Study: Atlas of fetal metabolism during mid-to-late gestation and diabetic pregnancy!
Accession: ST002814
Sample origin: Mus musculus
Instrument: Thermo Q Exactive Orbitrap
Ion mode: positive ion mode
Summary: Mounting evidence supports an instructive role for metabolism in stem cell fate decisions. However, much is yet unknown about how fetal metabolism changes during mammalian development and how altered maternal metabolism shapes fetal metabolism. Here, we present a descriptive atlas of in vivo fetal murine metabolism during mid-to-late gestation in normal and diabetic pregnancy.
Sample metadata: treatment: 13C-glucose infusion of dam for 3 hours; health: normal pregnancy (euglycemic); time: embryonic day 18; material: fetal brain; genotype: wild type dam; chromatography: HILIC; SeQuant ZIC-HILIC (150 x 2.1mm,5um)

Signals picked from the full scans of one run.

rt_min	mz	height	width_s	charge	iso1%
10.33	612.1240	4.6e4	16	-	-
10.33	245.0754	4.4e4	16	-	-
10.33	204.1464	2.9e4	23	-	-
10.39	711.1226	1.5e5	16	1	25
10.39	249.0703	4.5e4	20	-	-
10.39	285.0676	2.3e4	17	-	-
10.39	270.0566	1.2e4	13	-	-
10.39	106.0497	9.2e3	43	-	-
10.44	142.9379	1.1e5	20	-	-
10.44	104.1100	1.1e5	24	-	-
10.44	248.0750	1.0e5	20	-	-
10.44	137.9825	4.9e4	17	-	-
10.44	104.1117	4.5e4	24	-	-
10.44	257.9308	3.3e4	13	-	-
10.44	252.9757	3.3e4	13	-	-
10.44	164.9197	2.4e4	20	-	-
10.44	133.0272	2.4e4	13	-	-
10.44	244.0221	2.3e4	20	-	-
10.44	397.1002	1.9e4	20	-	-
10.44	198.9423	1.9e4	24	-	-
10.44	529.9831	1.6e4	24	-	-
10.44	224.9775	1.5e4	17	-	-
10.44	262.8957	9.5e3	13	-	-
10.44	290.0707	9.1e3	13	-	-
10.44	92.0707	8.1e3	109	-	-
10.50	104.1184	1.9e5	13	1	5
10.50	104.0960	1.3e5	20	-	-
10.50	104.1106	1.1e5	24	-	-
10.50	212.1286	9.9e4	23	-	-
10.50	212.0570	4.2e4	10	-	-
10.50	104.0996	3.9e4	17	-	-
10.50	262.8864	3.1e4	17	-	-
10.50	104.1218	3.0e4	24	-	-
10.50	104.1155	2.6e4	20	-	-
10.50	176.9606	2.5e4	20	-	-
10.50	206.1512	2.1e4	27	-	-
10.50	259.9998	1.7e4	20	-	-
10.50	183.9642	1.6e4	17	-	-
10.50	158.9117	1.5e4	17	-	-
10.50	354.0240	1.2e4	13	-	-
10.50	332.0518	1.2e4	120	-	-
10.50	193.9871	1.1e4	13	-	-
10.50	300.9725	1.0e4	13	-	-
10.50	118.1001	8.5e3	30	-	-
10.56	117.1019	3.3e4	34	-	-
10.56	621.9391	2.1e4	30	-	-
10.61	104.1194	8.5e4	27	-	-
10.61	104.0796	3.1e4	27	-	-
10.61	212.1735	2.0e4	27	-	-
10.61	299.3038	1.1e4	118	-	-
10.67	484.9729	1.6e5	24	1	12
10.67	547.9686	1.2e5	27	1	26
10.67	506.9556	8.7e4	27	1	13
10.67	265.1102	8.3e4	40	1	13
10.67	523.9688	7.6e4	27	1	23
10.67	466.0109	5.3e4	27	-	-
10.67	564.9951	2.7e4	27	-	-
10.67	524.9527	2.3e4	24	-	-
10.67	528.9398	2.0e4	27	-	-
10.67	563.9460	1.8e4	24	-	-
10.67	569.9505	1.5e4	30	-	-
10.67	541.9790	1.4e4	24	-	-
10.67	626.8999	1.3e4	20	-	-
10.67	604.9173	1.3e4	24	-	-
10.67	270.1795	1.1e4	126	-	-
10.67	561.9657	8.6e3	13	-	-
10.67	655.1156	6.5e3	17	-	-
10.72	212.0674	1.7e5	17	-	-
10.72	211.0633	1.7e5	17	-	-
10.72	213.0698	6.0e4	20	-	-
10.72	506.9409	4.4e4	27	1	32
10.72	193.0333	4.2e4	17	-	-
10.72	205.1286	3.7e4	24	-	-
10.72	296.0960	3.6e4	20	-	-
10.72	147.0280	2.6e4	17	-	-
10.72	214.0733	2.0e4	17	-	-
10.72	194.0366	1.9e4	14	-	-
10.72	698.9670	1.8e4	17	-	-
10.72	297.0992	1.7e4	17	-	-
10.72	298.1025	1.5e4	13	-	-
10.72	211.8468	1.1e4	34	-	-
10.72	152.0554	1.1e4	13	-	-
10.72	487.9929	8.9e3	20	-	-
10.72	187.1068	6.8e3	34	-	-
10.78	230.9890	1.2e5	23	-	-
10.78	297.0551	1.0e5	27	-	-
10.78	218.0251	1.0e5	23	-	-
10.78	298.0583	5.2e4	23	-	-
10.78	256.0287	4.6e4	27	-	-
10.78	232.9958	4.5e4	20	-	-
10.78	231.9921	4.5e4	23	-	-
10.78	299.0615	4.2e4	27	-	-
10.78	219.0287	4.1e4	20	1	26
10.78	606.0809	4.1e4	20	1	40
10.78	278.0106	2.4e4	27	-	-
10.78	224.0752	2.3e4	20	-	-
10.78	258.0353	2.2e4	23	-	-
10.78	274.0390	2.1e4	23	-	-
10.78	407.0408	2.1e4	13	-	-
10.78	257.0321	2.1e4	20	-	-
10.78	300.0646	1.9e4	23	-	-
10.78	368.0390	1.8e4	20	-	-
10.78	299.0525	1.7e4	20	-	-
10.78	233.9989	1.7e4	17	-	-
10.78	608.0875	1.6e4	13	-	-
10.78	609.0905	1.3e4	13	-	-
10.78	280.0170	1.1e4	17	-	-
10.78	313.0322	9.6e3	17	-	-
10.78	275.0425	9.4e3	13	-	-
10.78	128.1065	8.8e3	109	-	-
10.78	81.0449	6.9e3	92	-	-
10.84	236.9970	4.5e4	30	-	-
10.84	264.0700	4.5e4	20	-	-
10.84	212.1352	3.0e4	27	-	-
10.84	286.0518	2.4e4	17	-	-
10.84	239.0033	2.2e4	23	-	-
10.84	243.1362	2.1e4	108	-	-
10.84	279.0140	1.2e4	23	-	-
10.84	354.0048	1.0e4	20	-	-
10.84	258.9785	8.9e3	17	-	-
10.84	216.1220	8.3e3	123	-	-
10.84	284.2932	8.2e3	57	-	-
10.84	331.0003	8.0e3	34	-	-
10.84	299.9923	7.7e3	17	-	-
10.84	182.0803	6.6e3	20	-	-
10.84	113.0707	6.1e3	50	-	-
10.89	406.1434	9.1e4	17	-	-
10.89	238.0003	2.0e4	33	-	-
10.89	164.0910	9.3e3	123	-	-
10.89	218.1488	9.1e3	13	-	-
10.89	317.1523	8.3e3	23	-	-
10.89	244.2258	6.4e3	76	-	-
10.89	188.0909	5.8e3	37	-	-
10.95	212.1174	3.9e4	47	-	-
10.95	250.0366	3.3e4	61	-	-
10.95	189.1294	3.3e4	13	-	-
10.95	342.0047	3.3e4	27	-	-
10.95	344.0115	2.7e4	27	-	-
10.95	343.0079	2.4e4	27	-	-
10.95	347.0214	1.8e4	27	-	-
10.95	345.0144	1.6e4	17	-	-
10.95	189.1421	1.4e4	13	-	-
10.95	189.2280	1.1e4	13	-	-
10.95	152.0699	9.0e3	119	-	-
10.95	171.1197	7.4e3	79	-	-
10.95	202.1430	7.4e3	96	-	-
10.95	342.1681	6.5e3	50	-	-
11.00	483.9891	1.6e5	23	1	11
11.00	86.0602	1.1e5	30	-	-
11.00	212.1261	8.1e4	37	-	-
11.00	322.9907	3.9e4	30	1	33
11.00	340.0610	2.4e4	23	-	-
11.00	546.9837	2.0e4	23	-	-
11.00	505.9720	2.0e4	23	-	-
11.00	522.9853	1.7e4	23	-	-
11.00	527.9382	1.6e4	23	-	-
11.00	363.9865	1.4e4	30	-	-
11.00	146.1169	9.0e3	100	-	-
11.00	284.1951	7.7e3	54	-	-
11.06	298.1856	1.2e5	34	1	14
11.06	306.0913	9.8e4	17	-	-
11.06	306.0736	9.5e4	17	-	-
11.06	372.0330	4.7e4	20	-	-
11.06	328.0730	4.4e4	17	-	-
11.06	505.9558	4.3e4	27	-	-
11.06	189.1501	4.0e4	20	-	-
11.06	189.1881	3.7e4	23	-	-
11.06	175.1433	3.2e4	27	-	-
11.06	189.1678	3.1e4	20	-	-
11.06	190.1560	3.1e4	27	-	-
11.06	189.1661	2.1e4	23	-	-
11.06	527.0310	2.0e4	20	-	-
11.06	189.1225	1.7e4	33	-	-
11.06	189.1703	1.2e4	17	-	-
11.06	144.1376	1.2e4	61	-	-
11.06	326.0009	1.0e4	27	-	-
11.06	369.0033	9.9e3	23	-	-
11.06	170.1279	8.9e3	30	-	-
11.06	187.0956	8.8e3	103	-	-
11.06	364.9897	8.6e3	23	-	-
11.12	133.1131	4.4e4	34	-	-
11.12	399.1423	3.9e4	125	1	20
11.12	133.0908	2.2e4	13	-	-
11.12	133.1008	1.9e4	24	-	-
11.12	466.0850	1.6e4	13	-	-
11.12	328.0558	1.6e4	13	-	-
11.12	714.7225	1.6e4	55	-	-
11.12	402.2245	1.5e4	17	-	-
11.12	161.1025	1.3e4	20	-	-
11.12	213.1211	1.1e4	60	-	-
11.12	486.0606	9.3e3	13	-	-
11.12	133.0752	9.2e3	24	-	-
11.12	118.0903	6.6e3	52	-	-
11.17	344.1829	9.3e4	24	1	16
11.17	133.0791	5.2e4	13	1	18
11.17	464.0787	5.1e4	20	-	-
11.17	133.1019	3.6e4	24	-	-
11.17	465.0822	2.7e4	13	-	-
11.17	133.1033	1.3e4	24	-	-
11.17	116.0571	1.1e4	17	-	-
